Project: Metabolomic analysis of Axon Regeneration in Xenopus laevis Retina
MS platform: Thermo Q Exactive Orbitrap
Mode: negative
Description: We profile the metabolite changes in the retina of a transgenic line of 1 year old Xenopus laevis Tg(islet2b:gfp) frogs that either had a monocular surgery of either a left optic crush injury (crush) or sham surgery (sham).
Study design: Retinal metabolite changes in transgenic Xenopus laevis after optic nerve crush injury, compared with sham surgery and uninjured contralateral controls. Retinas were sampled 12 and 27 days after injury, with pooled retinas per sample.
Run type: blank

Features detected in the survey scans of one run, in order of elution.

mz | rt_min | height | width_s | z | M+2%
272.932 | 11.66 | 2.3e3 | 8 | - | -
257.919 | 11.66 | 1.5e3 | 13 | - | -
178.942 | 11.66 | 1.3e3 | 14 | - | -
148.949 | 11.66 | 1.3e3 | 17 | - | -
226.966 | 11.66 | 1.1e3 | 84 | - | -
87.693 | 11.66 | 1.1e3 | 22 | - | -
336.078 | 11.66 | 9.3e2 | 31 | - | -
166.923 | 11.66 | 8.5e2 | 20 | - | -
87.694 | 11.66 | 8.3e2 | 36 | - | -
163.907 | 11.66 | 4.5e2 | 20 | - | -
180.878 | 11.69 | 4.3e3 | 20 | - | -
386.074 | 11.69 | 1.5e3 | 30 | - | -
165.902 | 11.69 | 1.2e3 | 27 | - | -
418.081 | 11.69 | 1.1e3 | 17 | - | -
432.096 | 11.69 | 7.5e2 | 11 | - | -
352.073 | 11.69 | 5.2e2 | 17 | - | -
154.923 | 11.69 | 4.5e2 | 17 | - | -
189.857 | 11.72 | 2.6e3 | 11 | - | -
224.803 | 11.72 | 1.6e3 | 35 | - | -
158.909 | 11.72 | 6.4e2 | 16 | - | -
123.910 | 11.72 | 4.5e2 | 20 | - | -
189.891 | 11.72 | 4.1e2 | 12 | - | -
223.798 | 11.74 | 3.8e3 | 42 | - | -
187.894 | 11.74 | 1.4e3 | 30 | - | -
118.003 | 11.74 | 1.3e3 | 20 | - | -
121.912 | 11.74 | 1.0e3 | 22 | - | -
529.642 | 11.74 | 6.6e2 | 39 | - | -
227.793 | 11.74 | 4.7e2 | 22 | - | -
224.916 | 11.74 | 4.6e2 | 13 | - | -
244.807 | 11.77 | 1.7e3 | 50 | - | -
110.999 | 11.77 | 8.8e2 | 39 | - | -
158.870 | 11.77 | 7.5e2 | 28 | - | -
224.903 | 11.77 | 7.3e2 | 42 | - | -
141.894 | 11.77 | 7.1e2 | 42 | - | -
169.833 | 11.77 | 6.0e2 | 28 | - | -
179.918 | 11.77 | 3.9e2 | 22 | - | -
87.688 | 11.77 | 3.3e2 | 8 | - | -
94.989 | 11.79 | 6.3e3 | 6 | - | -
92.927 | 11.79 | 3.8e3 | 8 | - | -
94.924 | 11.79 | 3.2e3 | 13 | - | -
91.876 | 11.79 | 6.7e2 | 10 | - | -
119.034 | 11.82 | 1.5e4 | 10 | - | -
221.800 | 11.82 | 4.4e3 | 41 | - | -
153.991 | 11.82 | 9.9e2 | 47 | - | -
179.862 | 11.82 | 8.1e2 | 28 | - | -
248.802 | 11.82 | 5.1e2 | 24 | - | -
141.893 | 11.82 | 4.5e2 | 19 | - | -
136.862 | 11.85 | 3.6e4 | 49 | - | -
190.928 | 11.85 | 2.9e4 | 7 | - | -
187.860 | 11.85 | 2.8e4 | 5 | - | -
204.943 | 11.85 | 2.7e4 | 7 | - | -
172.867 | 11.85 | 1.7e4 | 7 | - | -
180.972 | 11.85 | 1.5e4 | 8 | - | -
174.955 | 11.85 | 1.1e4 | 10 | - | -
136.861 | 11.85 | 1.1e4 | 49 | - | -
218.959 | 11.85 | 8.4e3 | 7 | - | -
194.915 | 11.85 | 7.9e3 | 7 | - | -
188.971 | 11.85 | 7.8e3 | 7 | - | -
186.883 | 11.85 | 7.1e3 | 7 | - | -
138.859 | 11.85 | 6.3e3 | 21 | - | -
159.868 | 11.85 | 5.9e3 | 19 | - | -
189.931 | 11.85 | 5.3e3 | 7 | - | -
146.938 | 11.85 | 5.1e3 | 8 | - | -
126.880 | 11.85 | 5.1e3 | 8 | - | -
182.896 | 11.85 | 4.5e3 | 7 | - | -
242.943 | 11.85 | 2.3e3 | 8 | - | -
192.928 | 11.85 | 1.9e3 | 11 | - | -
208.930 | 11.85 | 1.8e3 | 10 | - | -
246.805 | 11.85 | 1.4e3 | 24 | - | -
152.924 | 11.85 | 1.4e3 | 7 | - | -
98.905 | 11.85 | 1.2e3 | 8 | - | -
177.865 | 11.85 | 9.8e2 | 57 | - | -
200.871 | 11.85 | 7.7e2 | 42 | - | -
206.789 | 11.85 | 7.6e2 | 35 | - | -
789.234 | 11.85 | 6.9e2 | 13 | - | -
108.901 | 11.85 | 6.6e2 | 14 | - | -
166.834 | 11.85 | 6.2e2 | 18 | - | -
87.691 | 11.85 | 5.9e2 | 22 | - | -
191.946 | 11.85 | 5.7e2 | 14 | - | -
201.897 | 11.93 | 5.6e2 | 19 | - | -
82.971 | 11.95 | 1.9e4 | 5 | - | -
135.970 | 11.95 | 3.9e3 | 16 | - | -
118.930 | 11.95 | 1.3e3 | 19 | - | -
249.942 | 11.95 | 9.9e2 | 14 | - | -
87.696 | 11.95 | 8.9e2 | 25 | - | -
156.873 | 11.95 | 4.7e2 | 18 | - | -
164.901 | 11.95 | 4.7e2 | 20 | - | -
87.697 | 11.98 | 9.4e2 | 22 | - | -
189.858 | 12.01 | 7.1e3 | 13 | - | -
214.887 | 12.01 | 5.5e2 | 44 | - | -
178.880 | 12.03 | 1.1e4 | 33 | - | -
193.815 | 12.03 | 8.4e3 | 13 | - | -
198.808 | 12.03 | 4.3e3 | 17 | - | -
196.811 | 12.03 | 2.9e3 | 19 | - | -
160.837 | 12.03 | 1.3e3 | 19 | - | -
172.083 | 12.03 | 1.2e3 | 13 | - | -
226.801 | 12.03 | 7.7e2 | 39 | - | -
243.755 | 12.03 | 7.5e2 | 20 | - | -
125.872 | 12.03 | 6.4e2 | 17 | - | -
158.908 | 12.03 | 4.9e2 | 14 | - | -
155.873 | 12.06 | 4.3e4 | 13 | 1 | 43
136.862 | 12.06 | 3.5e4 | 6 | - | -
82.971 | 12.06 | 1.8e4 | 6 | - | -
255.822 | 12.06 | 5.6e3 | 9 | - | -
244.985 | 12.06 | 4.1e3 | 65 | - | -
441.681 | 12.06 | 2.6e3 | 32 | - | -
270.065 | 12.06 | 1.4e3 | 22 | - | -
117.018 | 12.06 | 1.3e3 | 65 | - | -
201.909 | 12.06 | 1.1e3 | 24 | - | -
334.902 | 12.06 | 9.3e2 | 13 | - | -
159.886 | 12.06 | 9.1e2 | 8 | - | -
119.975 | 12.06 | 7.6e2 | 14 | - | -
789.273 | 12.06 | 7.3e2 | 11 | - | -
224.998 | 12.06 | 7.3e2 | 16 | - | -
300.094 | 12.06 | 6.3e2 | 9 | - | -
167.900 | 12.06 | 5.4e2 | 16 | - | -
264.900 | 12.06 | 5.0e2 | 8 | - | -
445.675 | 12.06 | 4.9e2 | 17 | - | -
158.909 | 12.06 | 4.9e2 | 13 | - | -
228.902 | 12.06 | 4.7e2 | 8 | - | -
187.860 | 12.09 | 3.4e4 | 8 | - | -
190.928 | 12.09 | 3.4e4 | 6 | - | -
92.006 | 12.09 | 3.1e4 | 5 | - | -
119.034 | 12.09 | 3.0e4 | 6 | - | -
204.943 | 12.09 | 2.9e4 | 6 | - | -
170.870 | 12.09 | 2.2e4 | 6 | - | -
189.857 | 12.09 | 2.0e4 | 9 | - | -
102.956 | 12.09 | 1.6e4 | 5 | - | -
158.846 | 12.09 | 1.6e4 | 8 | - | -
180.899 | 12.09 | 1.6e4 | 6 | - | -
172.867 | 12.09 | 1.5e4 | 6 | - | -
180.972 | 12.09 | 1.5e4 | 8 | - | -
93.007 | 12.09 | 1.3e4 | 5 | - | -
128.958 | 12.09 | 1.2e4 | 6 | - | -
107.993 | 12.09 | 1.2e4 | 8 | - | -
184.886 | 12.09 | 1.2e4 | 6 | - | -
127.000 | 12.09 | 1.2e4 | 14 | - | -
158.990 | 12.09 | 1.2e4 | 50 | - | -
218.959 | 12.09 | 9.8e3 | 6 | - | -
94.989 | 12.09 | 9.6e3 | 6 | - | -
166.832 | 12.09 | 9.4e3 | 8 | - | -
174.955 | 12.09 | 8.7e3 | 8 | - | -
194.915 | 12.09 | 8.6e3 | 6 | - | -
186.883 | 12.09 | 7.4e3 | 6 | - | -
258.916 | 12.09 | 6.5e3 | 6 | - | -
138.859 | 12.09 | 6.3e3 | 6 | - | -
188.971 | 12.09 | 5.7e3 | 6 | - | -
159.868 | 12.09 | 5.7e3 | 13 | - | -
135.970 | 12.09 | 4.7e3 | 13 | - | -
146.965 | 12.09 | 4.6e3 | 8 | - | -
92.927 | 12.09 | 4.3e3 | 6 | - | -
182.896 | 12.09 | 4.1e3 | 6 | - | -
203.947 | 12.09 | 4.1e3 | 6 | - | -
158.978 | 12.09 | 4.1e3 | 14 | - | -
191.854 | 12.09 | 4.0e3 | 9 | - | -
142.896 | 12.09 | 3.8e3 | 14 | - | -
170.943 | 12.09 | 3.7e3 | 8 | - | -
96.986 | 12.09 | 3.6e3 | 8 | - | -
172.993 | 12.09 | 3.4e3 | 8 | - | -
206.944 | 12.09 | 3.0e3 | 6 | - | -
140.985 | 12.09 | 2.9e3 | 27 | - | -
96.959 | 12.09 | 2.8e3 | 8 | - | -
94.924 | 12.09 | 2.7e3 | 8 | - | -
248.887 | 12.09 | 2.7e3 | 8 | - | -
130.955 | 12.09 | 2.5e3 | 8 | - | -
262.902 | 12.09 | 2.4e3 | 5 | - | -
381.160 | 12.09 | 2.4e3 | 50 | - | -
196.912 | 12.09 | 2.3e3 | 8 | - | -
211.064 | 12.09 | 2.3e3 | 8 | - | -
305.963 | 12.09 | 2.2e3 | 9 | - | -
179.902 | 12.09 | 2.2e3 | 13 | - | -
202.987 | 12.09 | 2.1e3 | 6 | - | -
88.003 | 12.09 | 2.0e3 | 6 | - | -
202.948 | 12.09 | 2.0e3 | 8 | - | -
316.948 | 12.09 | 1.9e3 | 19 | - | -
284.081 | 12.09 | 1.9e3 | 8 | - | -
171.870 | 12.09 | 1.8e3 | 8 | - | -
232.975 | 12.09 | 1.8e3 | 8 | - | -
193.918 | 12.09 | 1.7e3 | 8 | - | -
144.894 | 12.09 | 1.7e3 | 9 | - | -
187.009 | 12.09 | 1.6e3 | 17 | - | -
294.982 | 12.09 | 1.4e3 | 84 | - | -
89.023 | 12.09 | 1.3e3 | 8 | - | -
196.946 | 12.09 | 1.3e3 | 6 | - | -
247.890 | 12.09 | 1.2e3 | 34 | - | -
139.006 | 12.09 | 1.1e3 | 8 | - | -
142.974 | 12.09 | 9.5e2 | 21 | - | -
160.975 | 12.09 | 9.3e2 | 11 | - | -
263.957 | 12.09 | 9.2e2 | 9 | - | -
257.919 | 12.09 | 8.7e2 | 9 | - | -
246.125 | 12.09 | 8.6e2 | 16 | - | -
306.919 | 12.09 | 8.6e2 | 9 | - | -
240.855 | 12.09 | 7.4e2 | 22 | - | -
178.942 | 12.09 | 7.1e2 | 9 | - | -
100.903 | 12.09 | 6.8e2 | 16 | - | -
205.841 | 12.09 | 6.7e2 | 19 | - | -
339.200 | 12.09 | 6.4e2 | 13 | - | -
191.880 | 12.09 | 5.6e2 | 29 | - | -
309.958 | 12.09 | 5.1e2 | 14 | - | -
152.937 | 12.09 | 4.6e2 | 16 | - | -
